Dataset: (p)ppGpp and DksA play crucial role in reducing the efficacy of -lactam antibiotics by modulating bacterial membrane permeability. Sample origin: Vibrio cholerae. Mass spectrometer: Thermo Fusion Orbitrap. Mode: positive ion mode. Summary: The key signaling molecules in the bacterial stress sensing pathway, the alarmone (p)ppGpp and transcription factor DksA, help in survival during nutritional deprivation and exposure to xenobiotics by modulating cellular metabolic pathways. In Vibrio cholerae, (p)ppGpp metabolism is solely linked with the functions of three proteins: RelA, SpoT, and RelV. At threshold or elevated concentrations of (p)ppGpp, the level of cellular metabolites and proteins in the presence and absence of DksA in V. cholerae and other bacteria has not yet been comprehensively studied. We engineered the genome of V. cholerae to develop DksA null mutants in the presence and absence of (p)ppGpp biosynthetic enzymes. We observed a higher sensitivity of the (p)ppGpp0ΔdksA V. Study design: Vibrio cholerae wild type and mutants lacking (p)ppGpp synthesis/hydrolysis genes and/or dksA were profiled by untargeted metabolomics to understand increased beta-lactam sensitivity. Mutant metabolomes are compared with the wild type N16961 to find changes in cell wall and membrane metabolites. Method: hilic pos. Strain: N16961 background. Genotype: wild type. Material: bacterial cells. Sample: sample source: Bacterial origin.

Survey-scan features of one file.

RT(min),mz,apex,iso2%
7.72,314.845,6.7e3,-
7.72,576.688,6.5e3,-
7.72,256.834,6.2e3,-
7.75,196.878,5.4e4,-
7.75,292.793,2.6e4,-
7.75,231.099,2.5e4,-
7.75,390.770,9.5e3,-
7.75,318.816,9.4e3,-
7.75,218.866,7.9e3,-
7.75,492.705,7.6e3,-
7.75,235.190,7.2e3,-
7.75,170.129,7.2e3,-
7.75,260.858,6.5e3,-
7.78,234.834,2.4e4,-
7.78,348.759,1.5e4,-
7.78,350.757,1.3e4,-
7.78,286.238,7.8e3,-
7.78,418.773,6.3e3,-
7.78,568.635,6.1e3,-
7.78,426.681,6.1e3,-
7.78,476.731,5.8e3,-
7.78,106.065,5.7e3,-
7.78,143.082,5.6e3,-
7.81,111.055,2.4e4,-
7.81,152.888,1.4e4,-
7.81,216.226,1.0e4,-
7.81,392.749,8.7e3,-
7.81,110.071,7.3e3,-
7.81,102.128,6.9e3,-
7.81,432.702,6.7e3,-
7.81,230.810,6.3e3,-
7.81,552.661,6.2e3,-
7.84,368.722,1.9e4,-
7.84,286.777,1.8e4,-
7.84,292.798,1.4e4,-
7.84,328.769,1.1e4,-
7.84,141.139,9.0e3,-
7.84,404.699,8.4e3,-
7.84,580.729,7.6e3,-
7.84,123.079,7.1e3,-
7.84,247.094,7.1e3,-
7.84,392.767,7.0e3,-
7.84,430.705,6.5e3,-
7.84,149.158,5.8e3,-
7.87,270.810,1.8e4,-
7.87,332.811,1.5e4,-
7.87,370.720,8.8e3,-
7.87,289.141,8.5e3,-
7.87,294.855,7.6e3,-
7.87,200.184,7.2e3,-
7.87,168.123,7.1e3,-
7.87,402.702,6.7e3,-
7.87,554.706,6.0e3,-
7.87,528.682,5.4e3,-
7.90,195.123,1.2e4,-
7.90,330.766,9.8e3,-
7.90,442.655,8.7e3,-
7.90,444.405,6.5e3,-
7.90,556.703,6.1e3,-
7.90,444.652,6.0e3,-
7.90,494.703,5.7e3,-
7.93,290.800,2.6e4,-
7.93,394.289,2.0e4,-
7.93,236.831,1.1e4,-
7.93,167.107,6.0e3,-
7.93,334.809,5.8e3,-
7.96,215.223,7.5e4,-
7.96,226.821,3.2e4,-
7.96,152.092,2.2e4,-
7.96,250.865,1.5e4,-
7.96,596.703,8.1e3,-
7.96,306.740,8.0e3,-
7.96,288.774,7.7e3,-
7.96,153.091,6.6e3,-
7.96,191.128,6.4e3,-
7.96,446.120,6.0e3,-
7.99,175.133,1.5e4,-
7.99,358.712,7.2e3,-
7.99,468.679,7.1e3,-
8.02,360.709,8.8e3,-
8.02,312.762,7.5e3,-
8.02,566.638,5.5e3,-
8.05,141.114,7.0e3,-
8.08,133.134,4.4e4,-
8.08,344.743,1.4e4,-
8.08,346.741,1.2e4,-
8.08,408.723,1.0e4,-
8.08,195.122,9.5e3,-
8.08,308.784,8.3e3,-
8.08,198.876,8.1e3,-
8.08,408.741,7.2e3,-
8.08,111.067,6.9e3,-
8.08,478.632,6.6e3,-
8.08,191.104,6.5e3,-
8.08,200.184,6.0e3,-
8.08,508.679,5.8e3,-
8.11,382.699,1.7e4,-
8.11,406.744,9.5e3,-
8.11,272.808,9.4e3,-
8.11,126.091,5.8e3,-
8.16,302.746,9.8e3,-
8.16,570.680,7.2e3,-
8.16,145.134,7.1e3,-
8.16,69.045,7.0e3,-
8.16,355.012,6.6e3,-
8.16,434.642,5.5e3,-
8.19,195.123,1.1e4,-
8.19,115.050,1.0e4,-
8.19,294.855,6.5e3,-
8.19,122.089,6.3e3,-
8.19,516.588,6.3e3,-
8.19,138.055,5.6e3,-
8.22,310.764,2.3e4,-
8.22,372.746,1.2e4,-
8.22,452.322,8.8e3,-
8.22,123.085,6.3e3,-
8.22,290.277,5.7e3,-
8.25,308.767,2.8e4,-
8.25,374.744,8.3e3,-
8.25,372.319,6.3e3,-
8.25,611.185,6.2e3,-
8.25,452.608,5.8e3,-
8.28,364.733,1.5e4,-
8.28,112.051,1.4e4,-
8.28,142.086,5.7e3,-
8.28,542.612,5.6e3,-
8.28,252.857,5.5e3,-
8.28,274.246,5.5e3,-
8.31,165.051,3.9e4,-
8.31,366.731,9.9e3,-
8.31,434.747,8.1e3,-
8.31,336.788,6.6e3,-
8.31,173.092,6.4e3,-
8.31,83.086,6.3e3,-
8.34,322.761,7.8e3,-
8.34,380.672,7.3e3,-
8.34,450.720,7.0e3,-
8.34,207.159,6.8e3,-
8.34,227.201,5.4e3,-
8.37,129.139,1.1e4,-
8.37,118.065,7.5e3,-
8.37,218.866,6.5e3,-
8.40,386.694,1.1e4,-
8.40,306.787,9.8e3,-
8.40,133.097,9.3e3,-
8.40,185.117,6.9e3,-
8.40,170.859,6.1e3,-
8.40,331.045,5.7e3,-
8.40,376.788,5.6e3,-
8.40,262.978,5.5e3,-
8.43,228.818,2.1e4,-
8.43,230.816,5.5e3,-
8.46,174.896,5.0e4,-
8.46,544.656,8.1e3,-
8.46,181.122,6.6e3,-
8.46,103.123,6.2e3,-
8.46,310.829,6.1e3,-
8.46,456.632,5.4e3,-
8.49,358.980,2.5e4,-
8.49,116.107,6.0e3,-
8.52,130.086,5.2e4,-
8.52,296.957,1.1e4,-
8.52,280.983,8.1e3,-
8.52,611.185,6.1e3,-
8.52,87.044,5.6e3,-
8.55,128.071,1.6e4,-
8.55,420.673,9.0e3,-
8.55,484.254,7.2e3,-
8.55,510.677,7.1e3,-
8.58,84.081,3.3e4,-
8.58,70.065,1.7e4,-
8.58,362.714,1.1e4,-
8.58,176.894,1.0e4,-
8.58,324.758,7.1e3,-
8.61,212.852,6.2e4,-
8.61,99.092,1.2e4,-
8.61,251.981,1.1e4,-
8.61,378.675,9.5e3,-
8.64,130.098,8.1e4,-
8.64,127.098,3.2e4,-
8.64,112.087,1.5e4,-
8.64,213.075,1.2e4,-
8.64,146.092,6.3e3,-
8.64,536.604,5.5e3,-
8.67,214.850,1.5e4,-
8.67,360.717,1.2e4,-
8.67,195.123,1.2e4,-
8.67,276.253,1.0e4,-
8.67,320.288,8.7e3,-
8.67,418.676,6.5e3,-
8.67,438.645,5.6e3,-
8.70,86.097,1.1e4,-
8.70,227.223,9.7e3,-
8.70,215.164,6.2e3,-
8.73,174.087,8.6e3,-
8.73,137.107,8.2e3,-
8.73,73.084,6.5e3,-
8.73,179.128,5.7e3,-
8.73,170.859,5.6e3,-
8.76,118.086,3.0e4,-
8.76,388.342,7.3e3,-
8.76,169.122,6.5e3,-
8.76,300.812,6.4e3,-
8.79,572.677,7.7e3,-
8.79,75.100,6.9e3,-
8.79,87.044,6.0e3,-
8.79,544.512,5.5e3,-
8.82,286.784,2.1e4,-
8.82,450.721,7.6e3,-
8.82,145.097,7.2e3,-
8.82,212.842,6.6e3,-
8.82,111.067,6.2e3,-
8.82,185.117,6.0e3,-
8.84,174.112,6.2e3,-
8.87,534.559,6.2e3,-
8.87,118.065,6.1e3,-
8.90,173.092,6.1e3,-
8.90,542.611,5.8e3,-
8.90,364.712,5.5e3,-
8.93,127.087,8.1e3,-
8.93,137.046,7.6e3,-
8.93,180.872,6.9e3,-
8.93,226.159,5.8e3,-
8.96,374.686,1.1e4,-
8.96,124.087,6.8e3,-
8.96,306.264,6.3e3,-
8.96,138.055,5.8e3,-
8.99,221.154,5.8e3,-
8.99,312.808,5.6e3,-
9.02,290.277,6.9e3,-
9.02,145.134,6.8e3,-
9.02,166.052,6.2e3,-
9.02,191.104,6.2e3,-
9.02,238.165,5.5e3,-
9.05,195.123,1.3e4,-
9.05,126.055,6.6e3,-
9.05,180.978,5.8e3,-
9.05,684.203,5.7e3,-
9.08,460.626,8.8e3,-
9.11,101.107,6.7e3,-
9.11,234.891,5.6e3,-
9.14,336.788,6.3e3,-
9.14,488.551,5.7e3,-
9.17,246.790,9.5e3,-
9.17,234.840,5.4e3,-
9.20,596.703,7.1e3,-
9.20,102.128,7.1e3,-
9.20,510.677,6.8e3,-
9.20,500.627,6.1e3,-
9.20,103.123,5.5e3,-
9.20,141.091,5.5e3,-
9.23,232.842,1.8e4,-
9.23,195.123,1.1e4,-
9.23,534.559,6.2e3,-
9.26,384.696,2.0e4,-
9.26,252.805,1.4e4,-
9.26,372.319,6.8e3,-
9.29,410.720,1.0e4,-
9.29,426.694,9.8e3,-
9.29,287.780,8.3e3,-
9.29,248.186,6.7e3,-
9.29,197.154,6.2e3,-
9.29,169.122,5.7e3,-
9.29,611.185,5.5e3,-
9.32,323.299,7.0e3,-
9.32,289.777,6.7e3,-
9.32,180.872,6.6e3,-
9.32,227.175,5.9e3,-
9.32,106.065,5.7e3,-
9.32,107.086,5.6e3,-
9.32,532.562,5.5e3,-
9.35,334.303,7.4e3,-
9.35,122.089,7.4e3,-
9.35,382.705,6.4e3,-
9.35,468.679,6.1e3,-
9.38,213.207,1.1e4,-
9.38,116.053,1.1e4,-
9.38,316.786,7.0e3,-
9.38,199.001,6.8e3,-
9.38,560.630,6.1e3,-
9.41,213.847,9.0e3,-
9.41,234.243,6.3e3,-
9.44,398.644,7.6e3,-
9.44,212.842,7.4e3,-
9.44,444.652,5.6e3,-
9.47,288.782,1.2e4,-
9.47,458.629,1.1e4,-
9.47,392.658,9.2e3,-
9.47,546.653,9.2e3,-
9.47,230.816,6.0e3,-
9.47,170.129,5.5e3,-
9.50,111.067,6.1e3,-
9.50,223.097,5.8e3,-
9.50,466.141,5.4e3,-
9.52,263.249,1.1e4,-
9.52,242.284,9.1e3,-
9.52,508.679,6.4e3,-
9.55,306.243,7.2e3,-
9.55,95.061,7.1e3,-
9.55,457.272,5.8e3,-
9.61,195.123,1.2e4,-
9.64,537.166,8.1e3,-
9.67,153.091,5.8e3,-
9.70,334.790,1.1e4,-
9.70,179.128,5.9e3,-
9.73,380.707,8.3e3,-
9.76,178.873,7.5e4,-
9.76,195.123,1.1e4,-
9.76,544.512,7.2e3,-
9.76,482.655,7.1e3,-
9.76,288.225,6.3e3,-
9.76,112.112,5.6e3,-
9.79,408.741,7.7e3,-
9.79,611.185,5.5e3,-
9.85,98.060,1.1e4,-
9.85,572.677,8.0e3,-
9.88,87.044,7.2e3,-
9.88,207.159,6.7e3,-
9.91,398.673,1.4e4,-
9.91,388.720,8.2e3,-
9.91,472.577,7.3e3,-
9.91,126.055,5.8e3,-
9.94,434.650,6.1e3,-
9.94,186.149,5.7e3,-
9.97,436.647,8.7e3,-
9.97,101.096,8.5e3,-
9.97,290.277,7.9e3,-
9.97,496.603,6.5e3,-
9.97,542.515,6.1e3,-
9.97,684.203,6.0e3,-
9.97,124.087,5.6e3,-
10.00,195.123,1.1e4,-
10.00,382.705,6.5e3,-
10.00,166.052,6.0e3,-
10.03,350.764,1.3e4,-
10.03,122.097,8.5e3,-
10.03,488.550,6.1e3,-
10.03,218.860,6.0e3,-
10.03,347.736,5.9e3,-
10.03,178.123,5.9e3,-
10.06,126.091,5.5e3,-
10.09,331.045,6.0e3,-
10.09,418.676,5.6e3,-
10.09,114.055,5.5e3,-
10.18,402.668,9.7e3,-
10.18,456.632,8.1e3,-
10.18,562.627,7.3e3,-
10.18,124.087,6.6e3,-
10.18,158.997,5.6e3,-
10.21,195.122,9.4e3,-
10.23,314.788,1.4e4,-
10.23,474.603,7.7e3,-
10.23,142.086,6.7e3,-
10.23,450.616,6.2e3,-
10.23,109.101,5.5e3,-
10.26,174.886,6.0e3,-
10.26,106.065,5.8e3,-
10.26,207.174,5.6e3,-
10.29,306.774,1.8e4,-
10.29,167.048,7.6e3,-
10.29,570.680,6.9e3,-
10.29,532.562,6.0e3,-
10.29,438.645,5.5e3,-
10.32,250.808,2.7e4,-
10.32,289.237,9.6e3,-
10.35,536.603,5.8e3,-
10.35,120.081,5.7e3,-
10.35,170.859,5.5e3,-
10.38,176.093,1.3e4,-
10.38,392.652,9.7e3,-
10.38,235.190,7.2e3,-
10.38,394.655,7.1e3,-
10.38,500.627,6.6e3,-
10.38,151.112,6.2e3,-
10.38,183.102,6.1e3,-
10.41,137.065,5.5e3,-
10.47,188.176,1.2e4,-
10.47,452.718,6.0e3,-
10.47,197.154,5.8e3,-
10.47,300.812,5.6e3,-
10.47,218.866,5.5e3,-
10.50,204.226,1.7e4,-
10.50,132.102,1.6e4,-
10.50,191.104,6.8e3,-
10.50,191.128,6.4e3,-
10.53,107.086,7.8e3,-
10.53,586.654,7.5e3,-
10.53,101.071,7.5e3,-
10.53,284.805,7.4e3,-
10.53,382.705,5.5e3,-
10.56,195.123,1.2e4,-
10.56,454.605,7.5e3,-
10.56,510.677,6.8e3,-
10.56,350.756,6.7e3,-
10.56,122.097,6.2e3,-
10.56,143.082,6.0e3,-
10.56,127.050,5.6e3,-
10.59,177.879,5.9e3,-
10.59,596.703,5.8e3,-
10.59,138.055,5.6e3,-
